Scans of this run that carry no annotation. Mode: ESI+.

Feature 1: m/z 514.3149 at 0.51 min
514.316=1000;415.212=270;100.113=244;119.086=152;135.080=33;83.087=27;281.139=26;512.679=11;55.057=8;295.116=6

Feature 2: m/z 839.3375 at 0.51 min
453.167=1000;425.136=408;839.339=138

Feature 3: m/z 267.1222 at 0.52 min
267.126=1000;249.183=575;121.063=547;69.038=257;85.032=160;250.074=117;207.118=107;91.060=94;57.036=93;134.067=86;250.118=78;147.062=75;98.989=74;221.200=74;221.189=55;107.085=51;93.071=48;81.035=45;77.041=43;55.055=37;135.082=29;98.982=25;81.074=22

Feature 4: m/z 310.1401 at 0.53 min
310.143=1000;293.175=190;293.138=136;269.061=123;293.110=115;113.096=76;293.186=64;250.174=60;275.160=55;227.097=50;209.102=48;282.070=42;250.185=13;181.035=11;159.081=11;145.060=10;125.034=9;100.110=8

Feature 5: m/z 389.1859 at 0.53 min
389.182=1000;105.072=315;201.047=239;106.074=149;329.063=91;107.078=81;166.076=73;165.072=52;121.063=25;329.085=25;79.056=20;285.078=15;283.108=15;209.084=13;94.069=9;80.060=8;77.038=8;269.104=7

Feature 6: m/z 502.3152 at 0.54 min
88.113=1000;415.211=867;88.077=736;119.086=455;281.138=98;135.081=84;500.710=33;295.119=33;70.068=30

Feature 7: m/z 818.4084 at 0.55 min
415.212=1000;432.239=427;387.181=262;818.410=228;404.207=146;119.086=119;281.140=58;135.081=30

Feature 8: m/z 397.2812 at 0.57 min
119.087=1000;397.283=910;176.130=72;133.066=67;199.112=66;171.112=57;135.083=46;91.057=40;177.137=38;156.095=31;380.306=28;263.127=26;329.951=26;120.082=23;151.077=22;117.069=21

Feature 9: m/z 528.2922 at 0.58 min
528.299=1000;415.209=803;119.086=292;468.132=264;114.093=114;327.199=78;394.080=77;135.080=77;260.004=73;304.055=68;334.059=64;511.388=62;281.133=48;454.176=45;415.247=43;493.386=42;89.060=40;248.023=39;511.240=36;260.054=36;511.366=29;107.084=28;173.967=28;114.065=27;405.311=25;177.114=22;183.988=21;394.096=21;454.202=20;233.181=19;397.201=19;139.967=19;211.995=18;133.084=18;199.992=18

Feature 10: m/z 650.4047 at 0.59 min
650.400=1000;219.175=547;415.212=149;119.087=51;437.197=48;235.180=43;236.188=37;454.173=26;203.142=21;281.144=19;236.136=19;437.180=18;432.243=18;453.167=17;135.081=13

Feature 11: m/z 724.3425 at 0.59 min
724.343=1000;310.143=735;437.191=283;439.199=183;438.198=153;454.171=101;310.260=43;453.154=31;453.171=30;415.248=24;415.205=23;456.170=18;432.249=17;454.187=16;148.115=15;310.195=15

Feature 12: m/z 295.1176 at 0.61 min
133.066=1000;295.115=659;277.217=240;105.069=151;149.021=89;151.072=78;97.030=71;84.084=69;277.140=62;277.108=50;127.091=34;103.061=31;91.055=29;107.087=23;99.043=22;193.156=21

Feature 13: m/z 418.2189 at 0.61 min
418.222=1000;119.086=529;120.090=477;121.094=132;135.082=52;136.085=35;401.223=29;401.077=24;401.183=24;108.090=24;92.059=20;118.075=20;117.071=20;137.093=17;283.148=16;122.097=16;267.120=16;133.062=15;136.095=14;91.061=14;337.218=13;298.123=13;298.136=13;284.155=12;88.116=11;134.074=11

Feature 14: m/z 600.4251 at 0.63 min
600.423=1000;186.220=193;186.161=120;415.254=100;185.158=38;186.124=23;101.110=22;371.227=22;415.205=21;169.196=20;371.212=18;133.085=17;186.010=14;113.131=13;598.510=10;57.074=9;127.088=9;99.116=9;494.142=9;119.086=9;71.087=7;102.107=6;85.097=6;85.108=6;177.113=6;169.189=5;286.149=5

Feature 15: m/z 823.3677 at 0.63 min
437.193=1000;823.369=317;409.163=104;453.175=21

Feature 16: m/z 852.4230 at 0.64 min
437.193=1000;438.197=982

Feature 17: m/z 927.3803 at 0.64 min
513.179=1000;927.379=497;867.362=184;453.163=81

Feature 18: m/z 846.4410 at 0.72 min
415.210=1000;432.237=390;846.437=140;119.086=121;281.139=111;135.081=47;397.200=35;295.118=33

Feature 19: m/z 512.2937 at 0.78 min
512.300=1000;495.217=327;100.114=272;453.177=209;453.157=182;413.188=158;435.164=96;454.169=96;415.213=72;143.153=65;495.239=63;98.098=58;279.121=55;333.132=52;452.172=50;133.064=46;351.120=44;119.084=43;397.103=38;332.138=34;389.186=33;97.077=32;495.171=32;83.087=30;81.068=29;327.217=26;135.083=22;327.203=21;144.161=17;98.113=14;190.027=13;477.383=10;119.091=10;452.151=10;396.109=9;389.200=9

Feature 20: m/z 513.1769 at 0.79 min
513.177=1000;453.157=500;379.106=100;319.085=73;233.051=34;245.037=33;215.039=32;275.059=27;289.075=26;185.012=25;259.065=23;167.001=19;217.051=17;191.040=16;247.068=15;241.053=14;136.990=13;155.003=13;124.992=11;189.022=11

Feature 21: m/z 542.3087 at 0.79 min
542.315=1000;525.179=322;469.119=240;100.114=115;413.049=53;327.202=53;443.219=52;119.089=48;443.197=47;507.377=41;184.074=32;525.394=30;133.090=27;453.156=26;337.020=19;443.242=17;83.085=14;525.373=14;147.116=14;128.071=13;489.135=12;239.041=11;415.213=10;525.235=9;89.062=9;55.058=9;133.058=9;524.890=8;237.143=8;337.034=7

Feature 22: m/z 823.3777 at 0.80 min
437.193=1000;823.375=443;409.173=263;455.168=21;453.174=20

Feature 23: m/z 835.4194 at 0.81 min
421.219=1000;835.417=527;437.192=187;287.145=25;420.213=24

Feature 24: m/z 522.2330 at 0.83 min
449.150=1000;393.086=431;522.239=175;337.025=112;505.215=85;437.192=51;260.993=45;385.167=24

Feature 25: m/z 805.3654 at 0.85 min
437.194=1000;805.366=277;391.180=149;421.217=40

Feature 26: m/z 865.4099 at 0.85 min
451.208=1000;453.170=373;437.194=369;865.411=313;451.152=243;433.180=25;415.219=23

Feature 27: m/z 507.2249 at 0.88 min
451.163=1000;395.108=184;507.230=172;331.132=161;377.088=158;433.141=116;395.087=82;489.328=62;387.196=53;339.257=51;275.068=46;175.014=46;433.166=43;321.222=37;165.032=27;331.121=24;120.090=23;111.091=22

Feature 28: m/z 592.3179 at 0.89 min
592.314=1000;451.163=183;493.209=122;88.114=41;100.112=37;331.130=34;433.155=26;395.101=24;387.198=18;88.078=10;377.111=8;532.297=8;437.175=7;530.096=6

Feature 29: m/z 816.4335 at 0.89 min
415.211=1000;251.128=546;385.204=363;402.228=295;432.240=274;816.432=217;133.067=115;119.087=108;281.139=80;135.080=37;235.133=35;616.170=34;457.253=29;419.177=28;397.196=25;439.256=24;420.175=23;432.286=21

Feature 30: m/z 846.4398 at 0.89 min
415.212=1000;432.239=271;846.443=161;281.138=92;119.086=89;135.082=24;397.204=21

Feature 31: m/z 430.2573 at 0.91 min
133.065=1000;430.260=956;251.127=667;413.196=378;279.123=225;385.201=155;88.114=147;263.128=82;412.268=67;119.088=59;88.078=54;395.189=46;105.071=33;135.081=27;134.105=26;120.091=21

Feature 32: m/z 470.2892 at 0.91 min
470.296=1000;453.338=447;74.098=187;100.112=145;133.086=84;327.207=70;88.114=65;429.124=62;453.174=38;249.190=38;407.337=36;399.318=36;221.146=26;186.071=24;117.088=19;133.079=14;283.183=10

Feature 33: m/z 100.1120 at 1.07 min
55.058=1000;100.114=776;83.088=737;53.042=52

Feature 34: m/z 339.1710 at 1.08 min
283.108=1000;256.967=476;158.996=460;227.051=393;98.976=302;227.038=300;321.210=257;129.072=151;219.017=136;128.064=93;297.899=71;214.947=60;189.129=56;185.135=42;219.010=30;196.914=29;133.067=24

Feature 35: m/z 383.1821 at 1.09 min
301.142=1000;249.111=318;322.992=263;133.065=240;233.122=215;116.143=202;231.098=163;365.138=154;130.929=138;172.978=115;327.137=97;117.107=73;266.149=66;234.988=62;111.121=57;180.092=54;339.005=49;136.929=39;81.071=36;159.110=34;159.121=34;117.141=29;117.150=29;100.113=26

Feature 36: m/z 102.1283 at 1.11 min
102.130=1000;60.047=939;60.084=110;74.099=85;58.069=61;72.084=24

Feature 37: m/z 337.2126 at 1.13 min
337.214=1000;59.063=779;133.065=500;187.111=276;216.948=251;159.121=241;254.155=176;105.068=162;238.162=127;84.081=91;279.090=78;277.143=78;119.085=75;117.069=63;159.114=59;145.063=56;155.081=44;295.152=40;272.124=39;79.053=31;137.028=27;59.085=27;123.078=26;109.041=24;319.226=21;201.041=17

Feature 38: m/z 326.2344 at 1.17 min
326.238=1000;267.167=834;98.985=525;155.050=249;211.113=238;59.064=180;309.165=178;133.066=145;309.200=119;179.106=102;209.173=98;88.112=93;309.228=89;105.078=69;93.078=49;117.092=37;133.059=29

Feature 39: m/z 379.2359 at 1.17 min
100.113=1000;101.115=514;362.227=427;214.954=418;129.018=194;186.088=178;185.081=161;83.088=153;279.096=127;260.162=115;318.993=101;280.109=95;280.091=94;236.143=87;130.016=65;196.950=53;337.210=52;84.086=51;319.162=51;280.079=48;258.940=46;257.971=46;214.083=42;187.117=39;133.070=33;280.161=32;187.110=26;152.068=23;112.012=20

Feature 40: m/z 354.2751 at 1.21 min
88.113=1000;354.276=555;88.077=97;267.170=93;337.277=53;100.109=33;337.222=30;211.104=28;98.986=25;187.115=25;123.081=24;155.044=22

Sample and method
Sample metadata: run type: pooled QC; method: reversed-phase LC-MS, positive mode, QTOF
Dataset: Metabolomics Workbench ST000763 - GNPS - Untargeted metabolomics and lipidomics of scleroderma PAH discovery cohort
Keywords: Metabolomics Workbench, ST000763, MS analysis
